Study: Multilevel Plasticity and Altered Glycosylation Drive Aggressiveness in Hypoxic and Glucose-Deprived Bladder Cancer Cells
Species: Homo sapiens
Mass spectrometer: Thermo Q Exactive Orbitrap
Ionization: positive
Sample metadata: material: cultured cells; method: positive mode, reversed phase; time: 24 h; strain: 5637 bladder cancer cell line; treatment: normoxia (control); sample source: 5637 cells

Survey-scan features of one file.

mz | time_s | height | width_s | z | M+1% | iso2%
112.0066 | 342 | 8.3e4 | 86 | - | - | -
177.0911 | 342 | 7.5e4 | 53 | - | - | -
237.1848 | 342 | 7.0e4 | 29 | - | - | -
98.5386 | 342 | 5.5e4 | 14 | - | - | -
329.3161 | 343 | 2.9e5 | 10 | - | - | -
154.9966 | 343 | 1.7e5 | 288 | - | - | -
417.8463 | 343 | 1.3e5 | 65 | - | - | -
113.9681 | 343 | 1.2e5 | 35 | - | - | -
98.5157 | 343 | 9.1e4 | 19 | - | - | -
295.9684 | 343 | 8.2e4 | 173 | - | - | -
205.0172 | 343 | 7.6e4 | 65 | - | - | -
318.8863 | 343 | 7.1e4 | 19 | - | - | -
186.9811 | 343 | 6.9e4 | 10 | - | - | -
105.0339 | 343 | 6.8e4 | 24 | - | - | -
205.1588 | 343 | 6.7e4 | 9 | - | - | -
183.1379 | 343 | 6.4e4 | 13 | - | - | -
258.2792 | 344 | 2.4e5 | 10 | - | - | -
96.9724 | 344 | 1.6e5 | 362 | - | - | -
155.0417 | 344 | 1.5e5 | 76 | - | - | -
113.9965 | 344 | 1.4e5 | 100 | - | - | -
126.0242 | 344 | 8.4e4 | 181 | - | - | -
276.8965 | 344 | 8.4e4 | 38 | - | - | -
183.0511 | 344 | 7.1e4 | 29 | - | - | -
214.9175 | 346 | 2.3e5 | 161 | - | - | -
115.9642 | 346 | 1.9e5 | 5 | - | - | -
155.0427 | 346 | 1.3e5 | 18 | - | - | -
153.0110 | 346 | 1.3e5 | 199 | - | - | -
113.9971 | 346 | 1.2e5 | 18 | - | - | -
299.1827 | 346 | 1.0e5 | 8 | - | - | -
156.1383 | 346 | 8.5e4 | 480 | - | - | -
91.0251 | 346 | 8.3e4 | 6 | - | - | -
195.1744 | 346 | 7.9e4 | 42 | - | - | -
153.0328 | 347 | 3.3e5 | 381 | - | - | -
171.1380 | 347 | 2.6e5 | 15 | - | - | -
272.9197 | 347 | 9.1e4 | 60 | - | - | -
190.1226 | 347 | 8.5e4 | 23 | - | - | -
149.0599 | 347 | 7.9e4 | 28 | - | - | -
277.2009 | 347 | 7.7e4 | 6 | - | - | -
148.4746 | 347 | 7.3e4 | 8 | - | - | -
154.9776 | 347 | 6.9e4 | 29 | - | - | -
103.0951 | 347 | 6.8e4 | 20 | - | - | -
91.0548 | 347 | 6.7e4 | 9 | - | - | -
154.9956 | 348 | 1.8e5 | 245 | - | - | -
181.1587 | 348 | 8.0e4 | 54 | - | - | -
160.9869 | 348 | 6.6e4 | 9 | - | - | -
90.0090 | 349 | 2.8e5 | 19 | - | - | -
265.1223 | 349 | 2.4e5 | 9 | - | - | -
280.0977 | 349 | 1.2e5 | 9 | - | - | -
240.0680 | 349 | 9.8e4 | 6 | - | - | -
129.1275 | 349 | 7.8e4 | 15 | - | - | -
127.9540 | 349 | 6.7e4 | 10 | - | - | -
326.9207 | 351 | 9.4e4 | 66 | - | - | -
111.0099 | 351 | 8.7e4 | 23 | - | - | -
164.1071 | 351 | 8.2e4 | 223 | - | - | -
129.0524 | 351 | 7.9e4 | 11 | - | - | -
114.0591 | 351 | 6.8e4 | 28 | - | - | -
318.1181 | 351 | 6.3e4 | 10 | - | - | -
136.0647 | 352 | 2.1e5 | 21 | - | - | -
200.0832 | 352 | 1.3e5 | 166 | - | - | -
136.0047 | 352 | 1.1e5 | 25 | - | - | -
140.4883 | 352 | 8.5e4 | 27 | - | - | -
123.0918 | 352 | 8.0e4 | 13 | - | - | -
80.0253 | 352 | 7.9e4 | 44 | - | - | -
379.0837 | 352 | 7.8e4 | 25 | - | - | -
127.9822 | 352 | 6.7e4 | 11 | - | - | -
149.1173 | 352 | 6.3e4 | 10 | - | - | -
94.5460 | 353 | 2.8e5 | 260 | - | - | -
104.0307 | 353 | 2.3e5 | 245 | - | - | -
98.5158 | 353 | 1.0e5 | 20 | - | - | -
113.9767 | 353 | 6.9e4 | 9 | - | - | -
155.0098 | 353 | 6.4e4 | 6 | - | - | -
228.1959 | 353 | 6.4e4 | 13 | - | - | -
211.1692 | 354 | 8.6e4 | 29 | - | - | -
284.9479 | 354 | 7.1e4 | 9 | - | - | -
102.0379 | 354 | 7.0e4 | 22 | - | - | -
125.9913 | 354 | 7.0e4 | 35 | - | - | -
99.0142 | 356 | 3.3e5 | 5 | - | - | -
138.0628 | 356 | 1.2e5 | 257 | - | - | -
130.0435 | 356 | 7.8e4 | 175 | - | - | -
189.1104 | 356 | 5.9e4 | 9 | - | - | -
188.1433 | 356 | 5.9e4 | 9 | - | - | -
115.9642 | 357 | 1.6e5 | 14 | - | - | -
232.9675 | 357 | 1.2e5 | 278 | - | - | -
105.4925 | 357 | 1.1e5 | 123 | - | - | -
241.0682 | 357 | 9.7e4 | 56 | - | - | -
136.0308 | 357 | 7.1e4 | 13 | - | - | -
134.0635 | 357 | 6.7e4 | 19 | - | - | -
282.2790 | 358 | 2.2e5 | 9 | - | - | -
154.9386 | 358 | 1.4e5 | 57 | - | - | -
103.0323 | 358 | 8.9e4 | 13 | - | - | -
324.2168 | 358 | 6.6e4 | 8 | - | - | -
72.0452 | 360 | 1.6e5 | 362 | - | - | -
157.0834 | 360 | 1.3e5 | 194 | - | - | -
74.0329 | 360 | 6.7e4 | 8 | - | - | -
253.1798 | 361 | 8.1e4 | 43 | - | - | -
159.1167 | 361 | 7.5e4 | 14 | - | - | -
178.9459 | 361 | 7.4e4 | 18 | - | - | -
90.0090 | 362 | 2.6e5 | 10 | - | - | -
136.0630 | 362 | 2.2e5 | 18 | - | - | -
223.9884 | 362 | 1.4e5 | 332 | - | - | -
192.5654 | 362 | 1.4e5 | 9 | - | - | -
154.9849 | 362 | 1.0e5 | 51 | - | - | -
168.9805 | 362 | 9.8e4 | 173 | - | - | -
183.1380 | 362 | 8.0e4 | 13 | - | - | -
150.0472 | 362 | 7.9e4 | 19 | - | - | -
191.9776 | 362 | 7.2e4 | 30 | - | - | -
163.5148 | 363 | 2.2e5 | 10 | - | - | -
164.0631 | 363 | 1.9e5 | 8 | - | - | -
179.5396 | 363 | 1.6e5 | 10 | - | - | -
348.0753 | 363 | 1.6e5 | 8 | - | - | -
166.0225 | 363 | 1.3e5 | 10 | - | - | -
144.0209 | 363 | 1.1e5 | 10 | - | - | -
90.0920 | 363 | 1.0e5 | 191 | - | - | -
452.9788 | 363 | 1.0e5 | 9 | - | - | -
135.0156 | 363 | 1.0e5 | 8 | - | - | -
270.1309 | 363 | 8.7e4 | 6 | - | - | -
195.0199 | 363 | 6.8e4 | 33 | - | - | -
110.1049 | 363 | 6.7e4 | 20 | - | - | -
298.9253 | 363 | 6.5e4 | 35 | - | - | -
155.5286 | 365 | 2.8e5 | 9 | - | - | -
158.0363 | 365 | 2.1e5 | 16 | - | - | -
219.1128 | 365 | 6.5e4 | 13 | - | - | -
175.1118 | 365 | 6.3e4 | 10 | - | - | -
204.0003 | 366 | 1.2e5 | 139 | - | - | -
284.2946 | 366 | 9.5e4 | 11 | - | - | -
167.0701 | 366 | 7.0e4 | 29 | - | - | -
115.9643 | 367 | 2.0e5 | 27 | - | - | -
149.0175 | 367 | 1.5e5 | 16 | - | - | -
151.0276 | 367 | 1.2e5 | 15 | - | - | -
167.9820 | 367 | 7.5e4 | 27 | - | - | -
112.9562 | 367 | 6.8e4 | 14 | - | - | -
209.1537 | 368 | 2.0e5 | 13 | - | - | -
243.0837 | 368 | 1.2e5 | 18 | - | - | -
152.0387 | 368 | 1.0e5 | 318 | - | - | -
124.0760 | 368 | 7.9e4 | 202 | - | - | -
302.9139 | 368 | 7.6e4 | 60 | - | - | -
109.0765 | 368 | 7.3e4 | 28 | - | - | -
372.3107 | 370 | 3.1e5 | 8 | - | - | -
415.2112 | 370 | 1.6e5 | 8 | - | - | -
258.0648 | 370 | 1.1e5 | 321 | - | - | -
98.5157 | 370 | 9.4e4 | 24 | - | - | -
196.0040 | 370 | 8.4e4 | 61 | - | - | -
453.1672 | 370 | 7.9e4 | 5 | - | - | -
138.0912 | 370 | 5.5e4 | 10 | - | - | -
136.0162 | 371 | 2.0e5 | 63 | - | - | -
185.1148 | 371 | 7.6e4 | 25 | - | - | -
110.0165 | 371 | 6.3e4 | 14 | - | - | -
182.9766 | 371 | 5.8e4 | 15 | - | - | -
302.3052 | 372 | 1.9e5 | 10 | - | - | -
127.9540 | 372 | 7.5e4 | 10 | - | - | -
148.1121 | 372 | 6.3e4 | 32 | - | - | -
329.9329 | 373 | 9.6e4 | 110 | - | - | -
127.9823 | 373 | 7.7e4 | 25 | - | - | -
289.9269 | 373 | 6.3e4 | 14 | - | - | -
200.9957 | 375 | 2.4e5 | 228 | - | - | -
136.0636 | 375 | 2.3e5 | 34 | - | - | -
206.1176 | 375 | 8.7e4 | 22 | - | - | -
304.2997 | 375 | 8.7e4 | 8 | - | - | -
111.0099 | 375 | 7.5e4 | 30 | - | - | -
183.0512 | 375 | 6.2e4 | 15 | - | - | -
228.1960 | 375 | 5.4e4 | 11 | - | - | -
114.0875 | 375 | 5.3e4 | 13 | - | - | -
99.0142 | 376 | 3.0e5 | 8 | - | - | -
90.0090 | 376 | 2.7e5 | 13 | - | - | -
124.0439 | 376 | 1.8e5 | 348 | - | - | -
301.1619 | 376 | 1.3e5 | 6 | - | - | -
138.0279 | 376 | 1.2e5 | 183 | - | - | -
610.1830 | 376 | 1.1e5 | 188 | - | - | -
98.9846 | 376 | 1.0e5 | 10 | - | - | -
190.1226 | 376 | 7.6e4 | 20 | - | - | -
205.9717 | 376 | 7.2e4 | 6 | - | - | -
276.8965 | 376 | 6.9e4 | 9 | - | - | -
318.1182 | 376 | 6.8e4 | 11 | - | - | -
333.1097 | 377 | 3.0e5 | 10 | - | - | -
350.9868 | 377 | 1.6e5 | 10 | - | - | -
295.1538 | 377 | 1.5e5 | 9 | - | - | -
364.9639 | 377 | 1.2e5 | 9 | - | - | -
251.0000 | 379 | 2.8e5 | 10 | - | - | -
252.9971 | 379 | 1.9e5 | 10 | - | - | -
348.9899 | 379 | 1.7e5 | 10 | - | - | -
366.9611 | 379 | 1.1e5 | 10 | - | - | -
113.9703 | 379 | 9.4e4 | 15 | - | - | -
413.2662 | 379 | 7.1e4 | 19 | - | - | -
149.1173 | 379 | 6.7e4 | 36 | - | - | -
255.1953 | 380 | 1.1e5 | 5 | - | - | -
171.9594 | 380 | 1.0e5 | 183 | - | - | -
401.8742 | 380 | 9.0e4 | 60 | - | - | -
123.0919 | 380 | 6.1e4 | 18 | - | - | -
422.3263 | 381 | 1.1e5 | 8 | - | - | -
468.3085 | 381 | 9.0e4 | 5 | - | - | -
163.4910 | 381 | 7.9e4 | 18 | - | - | -
179.9856 | 381 | 7.4e4 | 13 | - | - | -
90.0088 | 382 | 2.1e5 | 8 | - | - | -
135.9805 | 382 | 2.0e5 | 36 | - | - | -
181.1587 | 382 | 7.1e4 | 9 | - | - | -
91.0548 | 382 | 6.7e4 | 15 | - | - | -
110.1049 | 382 | 5.9e4 | 15 | - | - | -
95.0444 | 385 | 3.1e5 | 300 | - | - | -
117.0913 | 385 | 7.2e4 | 152 | - | - | -
178.9460 | 385 | 6.6e4 | 12 | - | - | -
